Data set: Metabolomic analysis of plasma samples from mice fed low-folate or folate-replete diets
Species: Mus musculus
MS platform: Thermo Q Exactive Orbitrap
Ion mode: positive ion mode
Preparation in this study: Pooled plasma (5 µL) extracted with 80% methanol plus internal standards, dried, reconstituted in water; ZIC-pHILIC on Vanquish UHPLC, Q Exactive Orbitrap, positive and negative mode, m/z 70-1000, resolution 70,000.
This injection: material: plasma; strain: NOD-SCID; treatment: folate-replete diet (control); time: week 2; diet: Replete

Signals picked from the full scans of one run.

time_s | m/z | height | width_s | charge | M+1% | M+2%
18 | 103.087 | 9.6e5 | 5 | - | - | -
18 | 153.114 | 7.3e5 | 5 | - | - | -
18 | 128.118 | 4.8e5 | 5 | - | - | -
18 | 155.093 | 1.9e5 | 6 | - | - | -
18 | 124.051 | 9.0e4 | 16 | - | - | -
29 | 119.082 | 1.0e5 | 24 | - | - | -
36 | 103.087 | 7.1e5 | 7 | - | - | -
36 | 153.114 | 4.2e5 | 7 | - | - | -
36 | 87.092 | 3.8e5 | 9 | - | - | -
36 | 111.092 | 3.4e5 | 6 | - | - | -
36 | 172.072 | 2.4e5 | 7 | - | - | -
37 | 151.098 | 5.4e5 | 7 | - | - | -
37 | 128.118 | 2.8e5 | 9 | - | - | -
37 | 212.013 | 1.1e5 | 28 | - | - | -
41 | 212.177 | 1.1e5 | 10 | - | - | -
41 | 194.104 | 7.4e4 | 62 | - | - | -
45 | 206.104 | 9.5e4 | 58 | - | - | -
53 | 212.177 | 1.2e5 | 21 | - | - | -
56 | 147.984 | 8.0e4 | 84 | - | - | -
57 | 144.077 | 8.4e4 | 62 | - | - | -
67 | 212.014 | 1.2e5 | 32 | - | - | -
71 | 233.915 | 2.6e5 | 78 | - | - | -
74 | 151.098 | 8.3e5 | 5 | - | - | -
74 | 111.092 | 7.6e5 | 4 | - | - | -
74 | 87.092 | 7.2e5 | 5 | - | - | -
74 | 153.114 | 6.5e5 | 5 | - | - | -
74 | 128.118 | 4.9e5 | 5 | - | - | -
74 | 128.082 | 4.3e5 | 6 | - | - | -
74 | 138.103 | 3.1e5 | 6 | - | - | -
74 | 130.098 | 2.3e5 | 11 | - | - | -
74 | 155.093 | 2.1e5 | 5 | - | - | -
74 | 139.098 | 2.0e5 | 6 | - | - | -
74 | 192.124 | 1.9e5 | 5 | - | - | -
74 | 99.092 | 1.9e5 | 7 | - | - | -
74 | 89.071 | 1.6e5 | 6 | - | - | -
74 | 167.129 | 1.2e5 | 25 | - | - | -
74 | 180.124 | 9.2e4 | 9 | - | - | -
74 | 194.139 | 8.2e4 | 15 | - | - | -
75 | 172.072 | 3.0e5 | 16 | - | - | -
75 | 178.109 | 2.1e5 | 6 | - | - | -
85 | 420.332 | 8.6e4 | 6 | - | - | -
87 | 212.015 | 1.2e5 | 8 | - | - | -
90 | 128.118 | 4.3e5 | 10 | - | - | -
90 | 153.113 | 3.7e5 | 7 | - | - | -
90 | 576.500 | 2.5e5 | 6 | - | - | -
91 | 603.534 | 5.2e5 | 6 | - | - | -
91 | 625.518 | 3.8e5 | 7 | - | - | -
91 | 575.504 | 3.7e5 | 12 | - | - | -
91 | 337.273 | 2.5e5 | 8 | - | - | -
92 | 599.503 | 1.0e6 | 7 | 1 | 40 | -
92 | 876.557 | 7.0e5 | 7 | 1 | 53 | -
92 | 672.488 | 5.9e5 | 10 | 2 | 91 | -
92 | 878.568 | 4.9e5 | 15 | - | - | -
92 | 859.532 | 4.7e5 | 3 | 1 | 51 | -
92 | 601.519 | 3.4e5 | 6 | - | - | -
92 | 811.105 | 3.3e5 | 7 | - | - | -
92 | 98.373 | 2.6e5 | 5 | - | - | -
92 | 100.265 | 2.5e5 | 6 | - | - | -
92 | 92.619 | 2.2e5 | 6 | - | - | -
93 | 766.536 | 6.5e5 | 14 | - | - | -
93 | 643.468 | 6.0e5 | 9 | 2 | 101 | -
93 | 614.446 | 5.6e5 | 10 | - | - | -
93 | 654.331 | 5.0e5 | 6 | - | - | -
93 | 92.843 | 5.0e5 | 7 | - | - | -
93 | 676.302 | 4.6e5 | 9 | - | - | -
93 | 111.092 | 4.2e5 | 8 | - | - | -
93 | 859.601 | 3.0e5 | 6 | - | - | -
93 | 750.539 | 2.8e5 | 6 | - | - | -
93 | 679.478 | 2.5e5 | 5 | - | - | -
93 | 691.313 | 2.5e5 | 6 | - | - | -
93 | 708.499 | 2.3e5 | 7 | - | - | -
93 | 92.284 | 2.2e5 | 14 | - | - | -
93 | 89.840 | 2.2e5 | 5 | - | - | -
94 | 701.509 | 5.6e5 | 7 | 2 | 73 | -
94 | 658.292 | 5.2e5 | 9 | - | - | -
94 | 90.289 | 4.4e5 | 13 | - | - | -
94 | 585.426 | 4.3e5 | 7 | - | - | -
94 | 556.405 | 4.3e5 | 7 | - | - | -
94 | 646.255 | 4.0e5 | 7 | - | - | -
94 | 731.032 | 3.7e5 | 6 | - | - | -
94 | 688.264 | 2.9e5 | 5 | - | - | -
94 | 964.710 | 2.9e5 | 8 | - | - | -
94 | 760.051 | 2.4e5 | 8 | - | - | -
94 | 574.483 | 2.2e5 | 7 | - | - | -
95 | 84.060 | 6.2e5 | 9 | - | - | -
95 | 371.101 | 3.9e5 | 11 | - | - | -
95 | 86.949 | 2.9e5 | 8 | - | - | -
95 | 84.394 | 2.6e5 | 8 | - | - | -
95 | 89.394 | 2.1e5 | 6 | - | - | -
97 | 764.520 | 1.1e6 | 13 | 1 | 46 | -
97 | 828.551 | 8.5e5 | 15 | 1 | 52 | -
97 | 520.897 | 8.0e5 | 10 | - | - | -
97 | 754.536 | 7.3e5 | 13 | 1 | 53 | -
97 | 790.574 | 7.2e5 | 16 | 1 | 66 | -
97 | 782.084 | 6.5e5 | 12 | - | - | -
97 | 742.573 | 6.4e5 | 21 | - | - | -
97 | 92.508 | 6.3e5 | 10 | - | - | -
97 | 684.200 | 5.7e5 | 10 | - | - | -
97 | 769.556 | 5.5e5 | 20 | - | - | -
97 | 778.535 | 5.0e5 | 15 | - | - | -
97 | 92.620 | 3.9e5 | 10 | - | - | -
97 | 793.556 | 3.8e5 | 12 | - | - | -
97 | 87.285 | 3.8e5 | 17 | - | - | -
97 | 748.526 | 3.5e5 | 12 | - | - | -
98 | 758.510 | 1.0e6 | 13 | - | - | -
98 | 759.642 | 8.9e5 | 11 | - | - | -
98 | 793.592 | 8.6e5 | 21 | - | - | -
98 | 89.953 | 8.3e5 | 13 | - | - | -
98 | 740.522 | 7.9e5 | 14 | - | - | -
98 | 491.374 | 7.4e5 | 8 | 2 | 72 | -
98 | 86.727 | 6.7e5 | 10 | - | - | -
98 | 313.329 | 5.6e5 | 7 | - | - | -
98 | 759.123 | 5.0e5 | 9 | 2 | 128 | -
98 | 87.621 | 4.7e5 | 25 | - | - | -
98 | 795.572 | 4.3e5 | 9 | - | - | -
98 | 195.641 | 3.6e5 | 14 | - | - | -
98 | 783.142 | 3.3e5 | 7 | - | - | -
98 | 90.288 | 3.2e5 | 5 | - | - | -
99 | 92.844 | 8.0e5 | 7 | - | - | -
99 | 87.397 | 4.8e5 | 16 | - | - | -
99 | 767.540 | 3.7e5 | 9 | - | - | -
99 | 790.538 | 3.3e5 | 14 | - | - | -
99 | 244.191 | 3.1e5 | 8 | - | - | -
100 | 744.589 | 9.6e5 | 22 | 1 | 49 | -
100 | 745.557 | 8.1e5 | 16 | - | - | -
100 | 299.258 | 7.6e5 | 10 | - | - | -
100 | 858.597 | 6.2e5 | 13 | - | - | -
100 | 92.508 | 5.6e5 | 13 | - | - | -
100 | 794.567 | 4.5e5 | 16 | - | - | -
100 | 297.082 | 4.0e5 | 9 | - | - | -
100 | 685.202 | 3.6e5 | 13 | - | - | -
100 | 86.839 | 3.4e5 | 15 | - | - | -
101 | 798.597 | 9.8e5 | 20 | - | - | -
101 | 90.290 | 8.6e5 | 15 | - | - | -
101 | 818.604 | 8.1e5 | 16 | 1 | 73 | -
101 | 770.567 | 7.6e5 | 22 | 1 | 73 | -
101 | 860.613 | 7.2e5 | 24 | 1 | 49 | -
101 | 315.174 | 6.9e5 | 13 | - | - | -
101 | 862.627 | 6.4e5 | 18 | - | - | -
101 | 189.641 | 5.7e5 | 20 | - | - | -
101 | 824.614 | 5.6e5 | 16 | - | - | -
101 | 84.506 | 5.6e5 | 24 | - | - | -
101 | 767.575 | 5.3e5 | 10 | - | - | -
101 | 84.060 | 5.1e5 | 11 | - | - | -
101 | 84.731 | 4.9e5 | 13 | - | - | -
101 | 634.540 | 4.8e5 | 9 | - | - | -
101 | 580.433 | 4.6e5 | 8 | - | - | -
101 | 779.539 | 3.5e5 | 13 | - | - | -
101 | 78.174 | 2.7e5 | 14 | - | - | -
101 | 201.641 | 2.6e5 | 10 | - | - | -
102 | 820.583 | 1.0e6 | 21 | 1 | 66 | -
102 | 768.551 | 9.2e5 | 20 | - | - | -
102 | 87.509 | 6.6e5 | 31 | - | - | -
102 | 466.175 | 6.6e5 | 8 | - | - | -
103 | 184.070 | 8.1e5 | 22 | - | - | -
103 | 281.247 | 6.9e5 | 8 | - | - | -
103 | 305.247 | 6.2e5 | 14 | - | - | -
103 | 226.180 | 4.0e5 | 14 | - | - | -
103 | 267.172 | 3.2e5 | 7 | - | - | -
105 | 299.139 | 1.0e6 | 14 | - | - | -
105 | 766.572 | 8.7e5 | 24 | - | - | -
105 | 321.242 | 8.1e5 | 14 | - | - | -
105 | 265.252 | 7.9e5 | 10 | - | - | -
105 | 563.551 | 6.6e5 | 9 | - | - | -
105 | 284.295 | 6.4e5 | 21 | - | - | -
105 | 796.617 | 6.2e5 | 26 | - | - | -
105 | 87.623 | 5.4e5 | 25 | - | - | -
105 | 90.401 | 4.3e5 | 23 | - | - | -
105 | 636.555 | 3.6e5 | 21 | - | - | -
106 | 329.005 | 9.5e5 | 13 | - | - | -
106 | 327.008 | 8.7e5 | 13 | - | - | -
106 | 839.630 | 8.7e5 | 21 | - | - | -
106 | 392.254 | 8.5e5 | 13 | - | - | -
106 | 254.248 | 7.9e5 | 9 | - | - | -
106 | 277.216 | 6.4e5 | 9 | - | - | -
106 | 799.601 | 5.9e5 | 17 | - | - | -
106 | 236.222 | 5.5e5 | 10 | - | - | -
106 | 287.237 | 3.5e5 | 11 | - | - | -
106 | 87.734 | 2.6e5 | 13 | - | - | -
107 | 171.138 | 9.1e5 | 10 | - | - | -
107 | 278.248 | 7.7e5 | 17 | - | - | -
107 | 98.984 | 6.6e5 | 14 | - | - | -
107 | 297.242 | 6.4e5 | 9 | - | - | -
107 | 271.227 | 5.2e5 | 14 | - | - | -
107 | 87.622 | 5.1e5 | 21 | - | - | -
107 | 820.618 | 4.4e5 | 17 | - | - | -
107 | 117.070 | 4.1e5 | 15 | - | - | -
107 | 421.317 | 3.8e5 | 13 | - | - | -
107 | 140.011 | 3.2e5 | 17 | - | - | -
108 | 453.368 | 9.1e5 | 16 | - | - | -
108 | 504.345 | 6.4e5 | 22 | - | - | -
108 | 387.193 | 5.1e5 | 16 | - | - | -
108 | 295.226 | 4.7e5 | 14 | - | - | -
108 | 166.062 | 3.1e5 | 20 | - | - | -
109 | 503.297 | 8.8e5 | 16 | - | - | -
109 | 424.342 | 7.6e5 | 23 | - | - | -
109 | 229.199 | 3.3e5 | 17 | - | - | -
110 | 522.396 | 1.0e6 | 16 | - | - | -
110 | 478.329 | 8.8e5 | 22 | - | - | -
110 | 566.322 | 8.4e5 | 23 | - | - | -
110 | 189.148 | 5.6e5 | 13 | - | - | -
110 | 101.096 | 5.1e5 | 11 | - | - | -
110 | 102.055 | 4.5e5 | 5 | - | - | -
110 | 71.072 | 4.0e5 | 24 | - | - | -
110 | 131.091 | 3.4e5 | 11 | - | - | -
111 | 97.101 | 1.0e6 | 7 | - | - | -
111 | 253.143 | 7.0e5 | 8 | - | - | -
111 | 303.232 | 6.6e5 | 18 | - | - | -
111 | 520.027 | 6.2e5 | 18 | - | - | -
111 | 130.587 | 2.6e5 | 9 | - | - | -
113 | 480.309 | 9.8e5 | 23 | - | - | -
113 | 508.376 | 8.6e5 | 14 | - | - | -
113 | 80.049 | 8.5e5 | 7 | - | - | -
113 | 746.603 | 5.7e5 | 29 | - | - | -
113 | 192.138 | 5.4e5 | 9 | - | - | -
113 | 520.646 | 5.3e5 | 18 | - | - | -
113 | 524.054 | 3.9e5 | 17 | - | - | -
113 | 82.065 | 2.6e5 | 11 | - | - | -
114 | 130.083 | 5.9e5 | 20 | - | - | -
114 | 483.364 | 5.7e5 | 20 | - | - | -
114 | 536.371 | 5.6e5 | 14 | - | - | -
114 | 258.110 | 4.0e5 | 14 | - | - | -
114 | 86.095 | 3.9e5 | 18 | - | - | -
115 | 124.083 | 6.3e5 | 23 | - | - | -
115 | 113.060 | 5.9e5 | 10 | - | - | -
115 | 469.312 | 5.1e5 | 15 | - | - | -
115 | 652.411 | 3.9e5 | 9 | - | - | -
115 | 207.138 | 3.5e5 | 11 | - | - | -
115 | 175.133 | 3.5e5 | 6 | - | - | -
115 | 130.159 | 3.0e5 | 7 | - | - | -
116 | 254.211 | 8.7e5 | 10 | - | - | -
116 | 608.385 | 6.9e5 | 16 | - | - | -
116 | 398.326 | 6.9e5 | 17 | - | - | -
116 | 496.639 | 6.2e5 | 17 | - | - | -
116 | 104.107 | 6.0e5 | 28 | - | - | -
116 | 480.344 | 5.7e5 | 16 | - | - | -
116 | 520.662 | 5.0e5 | 11 | - | - | -
116 | 172.170 | 4.7e5 | 11 | - | - | -
116 | 214.180 | 3.5e5 | 11 | - | - | -
117 | 511.359 | 1.0e6 | 23 | - | - | -
117 | 184.069 | 9.0e5 | 14 | - | - | -
117 | 496.048 | 7.6e5 | 20 | - | - | -
117 | 255.159 | 7.1e5 | 7 | - | - | -
117 | 104.105 | 6.7e5 | 23 | - | - | -
117 | 272.222 | 5.2e5 | 5 | - | - | -
117 | 401.345 | 3.7e5 | 13 | - | - | -
118 | 506.360 | 7.0e5 | 18 | - | - | -
118 | 159.065 | 4.5e5 | 5 | - | - | -
120 | 123.080 | 5.6e5 | 14 | - | - | -
120 | 742.573 | 3.5e5 | 9 | - | - | -
121 | 265.180 | 6.3e5 | 20 | - | - | -
121 | 372.310 | 6.0e5 | 21 | - | - | -
121 | 496.625 | 5.6e5 | 10 | - | - | -
121 | 220.133 | 5.5e5 | 8 | - | - | -
122 | 216.196 | 8.6e5 | 12 | - | - | -
122 | 233.102 | 7.3e5 | 9 | - | - | -
122 | 237.170 | 4.8e5 | 8 | - | - | -
122 | 122.071 | 4.6e5 | 12 | - | - | -
122 | 125.090 | 4.5e5 | 16 | - | - | -
122 | 118.065 | 3.3e5 | 25 | - | - | -
122 | 510.392 | 3.3e5 | 15 | - | - | -
123 | 166.144 | 9.2e5 | 7 | - | - | -
123 | 813.680 | 7.2e5 | 33 | - | - | -
123 | 368.279 | 5.6e5 | 15 | - | - | -
123 | 90.177 | 5.3e5 | 20 | - | - | -
124 | 323.206 | 8.5e5 | 9 | - | - | -
124 | 343.295 | 5.4e5 | 10 | - | - | -
124 | 209.154 | 3.0e5 | 7 | - | - | -
125 | 163.148 | 1.0e6 | 7 | - | - | -
125 | 181.159 | 6.9e5 | 8 | - | - | -
125 | 245.175 | 4.5e5 | 6 | - | - | -
125 | 227.164 | 3.1e5 | 7 | - | - | -
126 | 371.227 | 7.9e5 | 8 | - | - | -
126 | 586.273 | 5.4e5 | 10 | - | - | -
126 | 86.060 | 4.7e5 | 14 | - | - | -
126 | 785.646 | 2.8e5 | 19 | - | - | -
128 | 158.118 | 9.5e5 | 9 | - | - | -
128 | 277.181 | 9.1e5 | 7 | - | - | -
128 | 316.248 | 7.0e5 | 7 | - | - | -
128 | 502.326 | 5.3e5 | 14 | - | - | -
128 | 811.665 | 5.2e5 | 22 | - | - | -
128 | 740.522 | 2.5e5 | 16 | - | - | -
129 | 107.070 | 8.2e5 | 9 | - | - | -
129 | 593.334 | 5.9e5 | 6 | - | - | -
129 | 229.101 | 5.4e5 | 8 | - | - | -
129 | 202.144 | 3.0e5 | 19 | - | - | -
129 | 237.196 | 2.9e5 | 16 | - | - | -
130 | 223.169 | 8.0e5 | 9 | - | - | -
130 | 197.128 | 7.8e5 | 8 | - | - | -
130 | 87.175 | 7.4e5 | 10 | - | - | -
130 | 241.180 | 4.3e5 | 5 | - | - | -
130 | 207.124 | 3.7e5 | 16 | - | - | -
130 | 746.568 | 3.5e5 | 22 | - | - | -
130 | 161.098 | 3.1e5 | 7 | - | - | -
130 | 211.133 | 3.0e5 | 13 | - | - | -
130 | 115.075 | 2.7e5 | 9 | - | - | -
131 | 192.160 | 7.4e5 | 6 | - | - | -
131 | 290.232 | 6.1e5 | 5 | - | - | -
131 | 214.144 | 6.1e5 | 8 | - | - | -
131 | 240.159 | 5.8e5 | 7 | - | - | -
131 | 446.259 | 5.4e5 | 5 | - | - | -
131 | 358.259 | 5.0e5 | 5 | - | - | -
131 | 274.183 | 4.6e5 | 6 | - | - | -
131 | 128.107 | 4.4e5 | 7 | - | - | -
131 | 378.240 | 4.4e5 | 7 | - | - | -
131 | 170.096 | 3.8e5 | 41 | - | - | -
131 | 106.086 | 3.4e5 | 10 | - | - | -
131 | 382.271 | 3.3e5 | 7 | - | - | -
131 | 139.112 | 3.0e5 | 7 | - | - | -
131 | 109.101 | 3.0e5 | 34 | - | - | -
131 | 180.102 | 2.9e5 | 8 | - | - | -
131 | 746.604 | 2.9e5 | 26 | - | - | -
131 | 766.572 | 2.8e5 | 9 | - | - | -
131 | 92.675 | 2.6e5 | 13 | - | - | -
131 | 102.090 | 2.5e5 | 10 | - | - | -
131 | 81.070 | 2.3e5 | 10 | - | - | -
131 | 214.180 | 2.3e5 | 16 | - | - | -
132 | 92.046 | 1.0e6 | 14 | - | - | -
132 | 222.058 | 1.0e6 | 5 | - | - | -
132 | 288.217 | 9.7e5 | 5 | - | - | -
132 | 184.170 | 9.2e5 | 12 | - | - | -
132 | 402.233 | 7.4e5 | 5 | - | - | -
132 | 168.066 | 6.8e5 | 10 | - | - | -
132 | 286.201 | 6.6e5 | 9 | - | - | -
132 | 84.044 | 6.2e5 | 21 | - | - | -
132 | 158.081 | 6.1e5 | 28 | - | - | -
132 | 189.113 | 5.1e5 | 12 | - | - | -
132 | 242.175 | 4.8e5 | 5 | - | - | -
132 | 92.083 | 4.7e5 | 15 | - | - | -
132 | 123.117 | 4.4e5 | 8 | - | - | -
132 | 167.107 | 4.1e5 | 9 | - | - | -
132 | 91.970 | 3.6e5 | 14 | - | - | -
132 | 92.044 | 3.6e5 | 16 | - | - | -
132 | 412.209 | 3.5e5 | 18 | - | - | -
132 | 231.170 | 3.4e5 | 15 | - | - | -
132 | 815.747 | 3.2e5 | 15 | 3 | 113 | -
132 | 831.570 | 2.9e5 | 9 | - | - | -
132 | 97.076 | 2.8e5 | 21 | - | - | -
132 | 92.638 | 2.3e5 | 5 | - | - | -
132 | 92.120 | 2.2e5 | 10 | - | - | -
132 | 153.128 | 1.5e5 | 10 | - | - | -
133 | 92.639 | 5.3e5 | 9 | - | - | -
133 | 87.063 | 4.6e5 | 33 | - | - | -
133 | 92.007 | 4.2e5 | 16 | - | - | -
133 | 171.077 | 3.5e5 | 15 | - | - | -
133 | 830.088 | 3.4e5 | 12 | - | - | -
133 | 911.477 | 2.9e5 | 8 | - | - | -
133 | 213.113 | 2.1e5 | 14 | - | - | -
133 | 89.953 | 1.3e5 | 18 | - | - | -
135 | 804.403 | 5.4e5 | 8 | - | - | -
135 | 358.207 | 4.9e5 | 9 | - | - | -
135 | 814.686 | 2.6e5 | 37 | - | - | -
135 | 770.567 | 2.4e5 | 7 | - | - | -
136 | 91.971 | 8.9e5 | 16 | - | - | -
136 | 836.745 | 3.6e5 | 12 | - | - | -
136 | 194.085 | 3.2e5 | 13 | - | - | -
136 | 820.584 | 2.8e5 | 9 | - | - | -
137 | 120.081 | 7.7e5 | 26 | - | - | -
137 | 279.134 | 6.8e5 | 36 | - | - | -
137 | 212.149 | 5.9e5 | 14 | - | - | -
137 | 621.314 | 5.5e5 | 19 | - | - | -
137 | 843.071 | 4.2e5 | 18 | - | - | -
137 | 213.123 | 2.5e5 | 8 | - | - | -
137 | 862.630 | 2.4e5 | 14 | - | - | -
137 | 86.096 | 1.5e5 | 40 | - | - | -
137 | 160.133 | 1.4e5 | 5 | - | - | -
138 | 621.063 | 4.5e5 | 9 | - | - | -
138 | 162.091 | 2.5e5 | 14 | - | - | -
138 | 87.623 | 2.2e5 | 22 | - | - | -
138 | 90.290 | 2.1e5 | 9 | - | - | -
138 | 856.579 | 1.7e5 | 9 | - | - | -
139 | 176.128 | 5.0e5 | 14 | - | - | -
139 | 87.175 | 4.9e5 | 6 | - | - | -
139 | 791.623 | 2.5e5 | 11 | - | - | -
139 | 804.069 | 2.0e5 | 13 | - | - | -
139 | 430.380 | 1.6e5 | 8 | - | - | -
139 | 172.153 | 1.3e5 | 8 | - | - | -
139 | 168.102 | 1.2e5 | 9 | - | - | -
140 | 208.097 | 6.0e5 | 22 | - | - | -
140 | 195.113 | 4.0e5 | 14 | - | - | -
140 | 840.398 | 3.5e5 | 8 | - | - | -
140 | 212.085 | 3.3e5 | 8 | - | - | -
140 | 184.061 | 2.2e5 | 14 | - | - | -
140 | 152.071 | 1.2e5 | 8 | - | - | -
140 | 165.091 | 1.1e5 | 12 | - | - | -
142 | 251.150 | 6.0e5 | 15 | - | - | -
142 | 184.133 | 2.1e5 | 18 | - | - | -
142 | 842.402 | 1.8e5 | 21 | - | - | -
142 | 143.082 | 1.4e5 | 5 | - | - | -
142 | 815.695 | 1.4e5 | 39 | - | - | -
142 | 212.015 | 1.3e5 | 11 | - | - | -
142 | 742.574 | 1.3e5 | 12 | - | - | -
142 | 126.091 | 1.2e5 | 16 | - | - | -
142 | 211.170 | 1.1e5 | 8 | - | - | -
143 | 106.065 | 2.6e5 | 11 | - | - | -
143 | 829.554 | 1.6e5 | 34 | - | - | -
143 | 731.605 | 1.5e5 | 7 | - | - | -
144 | 840.732 | 2.9e5 | 21 | 3 | 86 | -
144 | 271.238 | 2.3e5 | 15 | - | - | -
144 | 689.558 | 2.1e5 | 13 | - | - | -
